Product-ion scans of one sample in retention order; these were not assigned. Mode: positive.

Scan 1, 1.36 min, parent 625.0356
622.0288: 100
623.0325: 19
540.0067: 12
477.9881: 5
558.0159: 3
393.9710: 3
475.9940: 2
455.9885: 2
415.9720: 2
413.9765: 2
541.0110: 1
331.9542: 1
351.9632: 1

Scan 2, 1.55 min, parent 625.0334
622.0288: 100
623.0322: 18
540.0062: 11
558.0175: 4
477.9900: 4
475.9953: 2
393.9710: 2
455.9873: 2
415.9747: 2
541.0098: 1
413.9753: 1
331.9541: 1
351.9602: 1

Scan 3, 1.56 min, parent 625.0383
622.0285: 100
623.0318: 19
540.0067: 12
477.9894: 5
558.0159: 4
393.9714: 3
475.9930: 3
455.9876: 2
541.0074: 2
331.9543: 2
415.9723: 1
413.9780: 1
289.9421: 1

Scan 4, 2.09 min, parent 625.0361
622.0286: 100
623.0322: 19
540.0068: 12
477.9890: 5
558.0172: 4
455.9868: 3
393.9714: 2
475.9955: 2
541.0096: 2
415.9723: 2
413.9771: 1
331.9531: 1

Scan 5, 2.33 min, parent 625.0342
622.0286: 100
623.0315: 20
540.0069: 12
558.0172: 4
477.9899: 4
393.9713: 2
475.9948: 2
455.9866: 2
413.9788: 2
415.9749: 2
541.0077: 2
331.9540: 1

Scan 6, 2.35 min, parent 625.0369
622.0288: 100
623.0314: 18
540.0061: 11
477.9895: 5
558.0179: 4
475.9947: 3
393.9688: 3
455.9881: 2
415.9732: 2
541.0082: 2
413.9770: 1
331.9530: 1

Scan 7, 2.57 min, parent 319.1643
319.1645: 100
219.1129: 69
220.1175: 13
119.0615: 9
120.0624: 5
222.1470: 4

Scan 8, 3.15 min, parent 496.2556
437.2322: 100
136.0760: 37
120.0847: 33
156.0759: 32
412.2176: 24
438.2443: 21
210.0860: 20
289.1166: 19

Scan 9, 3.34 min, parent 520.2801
206.1172: 100
520.2795: 67
425.2453: 40
277.1896: 24
220.1335: 22
207.1206: 21
426.2492: 12
112.1129: 7
84.0807: 5
149.0598: 4
221.1344: 4
456.2364: 3
271.1338: 3
278.1956: 3
175.1125: 3

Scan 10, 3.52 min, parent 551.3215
551.3237: 100
146.0825: 13
259.1660: 11
116.0703: 9
263.1392: 8
387.2348: 8
120.0812: 8
467.2649: 6
434.2331: 6
129.1034: 6
362.2625: 6
184.0742: 6
86.0593: 5
147.0814: 5
287.1619: 5
378.1207: 5
207.1142: 5

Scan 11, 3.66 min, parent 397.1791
234.1474: 100
192.1393: 21
235.1519: 19
176.1081: 16
216.1376: 15
148.0728: 10
193.1410: 6
204.0997: 5
163.1058: 5
217.1379: 5
191.1252: 4
84.0738: 4
206.1515: 4

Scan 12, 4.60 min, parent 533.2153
142.9386: 100
533.2145: 16
417.2395: 14
413.2617: 13
435.2548: 6
530.3473: 5
144.9357: 5
414.2662: 4
415.3253: 4
418.2355: 4
447.2473: 3
416.3281: 3
436.2539: 2
531.3712: 2

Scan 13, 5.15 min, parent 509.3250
509.3210: 100
415.2281: 31
203.1359: 25

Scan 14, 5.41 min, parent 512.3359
512.3369: 100
494.3223: 4
509.2925: 4
510.2950: 3
159.1190: 2

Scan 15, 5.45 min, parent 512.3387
512.3449: 100
511.3047: 48

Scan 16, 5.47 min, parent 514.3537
514.3522: 100
465.2512: 28
429.2321: 17
431.2447: 12
447.2445: 11
449.2598: 10
466.2537: 9
467.2659: 6
430.2455: 5
413.2315: 5
414.2383: 4
496.3426: 3
448.2392: 3
432.2557: 3
483.2687: 3
454.2670: 3
512.3466: 3
484.3559: 3

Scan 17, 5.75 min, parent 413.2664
411.2503: 100
413.2628: 15

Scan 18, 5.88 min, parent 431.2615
431.2604: 100
373.2537: 16

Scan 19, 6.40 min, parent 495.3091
495.3069: 100
184.0725: 23
493.2931: 15
258.1166: 3
161.1315: 2
492.2969: 2

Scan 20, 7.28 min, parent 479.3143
149.1318: 100
161.1330: 84
423.3621: 78
163.1475: 76
441.3738: 75
203.1769: 71
175.1498: 63
233.1881: 62
479.3102: 61
119.0843: 52
383.3225: 49
217.1954: 49
189.1662: 49
215.1836: 44
235.2033: 42
121.1023: 40
269.2216: 38
191.1786: 37
227.1785: 36
221.1887: 34
145.0982: 33
133.1017: 32
105.0689: 32
187.1440: 32
173.1339: 32
229.1957: 31
177.1646: 29

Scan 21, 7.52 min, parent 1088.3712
644.0110: 100
467.3492: 57
468.3559: 19
645.0216: 14
469.3505: 4

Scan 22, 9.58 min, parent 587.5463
587.5493: 100
184.8878: 7
558.0231: 3

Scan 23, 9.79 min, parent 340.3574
340.3599: 100
102.0933: 10
88.0771: 10
144.1383: 6
111.1175: 5

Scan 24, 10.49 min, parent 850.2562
355.0716: 100
371.1014: 34
299.0619: 32
359.0306: 29
223.0624: 29
356.0723: 28
357.0663: 22
281.0500: 17
430.0918: 16
429.1013: 15
372.0998: 13
445.1219: 13
341.0181: 11
431.0895: 11
373.0986: 11
342.0175: 10
285.0133: 10
300.0630: 10
266.9966: 9
446.1211: 9
358.0671: 8
149.0465: 8
360.0285: 8
167.0559: 7
282.0571: 7
297.0818: 6
239.0910: 6
225.0428: 5
344.9830: 5
361.0280: 5
190.9035: 5
503.1109: 4
226.0470: 4
301.0593: 4
415.0360: 4
224.0657: 4

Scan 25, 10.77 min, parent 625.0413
622.0294: 100
623.0312: 19
540.0068: 12
558.0174: 4
477.9900: 4
475.9933: 2
393.9709: 2
541.0083: 2
455.9884: 2
413.9767: 2
415.9742: 2
331.9536: 1

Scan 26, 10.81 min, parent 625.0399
622.0287: 100
623.0312: 20
540.0069: 12
477.9901: 5
558.0172: 4
475.9933: 2
393.9707: 2
455.9890: 2
415.9728: 2
541.0067: 2
413.9763: 2
331.9548: 1
351.9617: 1

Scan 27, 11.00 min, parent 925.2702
355.0692: 100
371.1054: 50
359.0288: 39
429.0920: 36
356.0716: 33
299.0626: 27
430.0907: 21
223.0621: 21
357.0636: 20
281.0505: 15
147.0639: 14
445.1215: 13
297.0788: 13
341.0185: 12
446.1153: 11
285.0049: 10
342.0164: 10
149.0408: 9
431.0804: 9
372.0970: 9
361.0302: 8
415.0413: 8
301.0647: 7
373.0969: 7
432.0796: 6
300.0655: 6
358.0677: 6
283.0526: 6
343.0236: 5

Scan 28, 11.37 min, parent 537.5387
282.2796: 100
299.3032: 20
283.2822: 17
281.2952: 17
310.3128: 3
300.3062: 3
363.7906: 3
284.2843: 2
426.7928: 2
318.7946: 2
301.3105: 1

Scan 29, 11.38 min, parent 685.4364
685.4366: 100
559.5211: 1

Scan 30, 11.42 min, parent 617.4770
559.5168: 100
560.5187: 33
540.0062: 26
455.9921: 10
475.9904: 10
558.0291: 8
615.5734: 8
393.9710: 6
561.5213: 6
477.9955: 6
413.9776: 5
331.9611: 4

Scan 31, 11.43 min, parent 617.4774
559.5182: 100
560.5214: 48
540.0055: 24
475.9974: 12
558.0234: 12
413.9765: 11
455.9851: 10
615.5827: 9
415.9709: 9
125.9922: 7
561.5359: 6
351.9576: 6
477.9957: 6
457.9859: 6
393.9657: 5

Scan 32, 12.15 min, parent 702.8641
226.9513: 100
158.9639: 19
362.9267: 14
294.9382: 6
430.9106: 6
90.9774: 4
227.9587: 3
228.9594: 2
363.9325: 1
159.9659: 1

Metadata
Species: Mus musculus
Mass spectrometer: maXis
Preparation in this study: Extraction with 50% MeOH containing sulfamethazine, resuspended in 50% MeOH; C18 reversed-phase UHPLC, Bruker maXis Impact, positive mode LC-MS/MS.
Sample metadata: time: post-injection day 9; genotype: ChAT-Cre; extract: 50% methanol; latitude and longitude as deposited: 34.15 N, 118.14 W; treatment: control (no stimulation); method: C18 UHPLC maXis positive; material: fecal pellet
Project: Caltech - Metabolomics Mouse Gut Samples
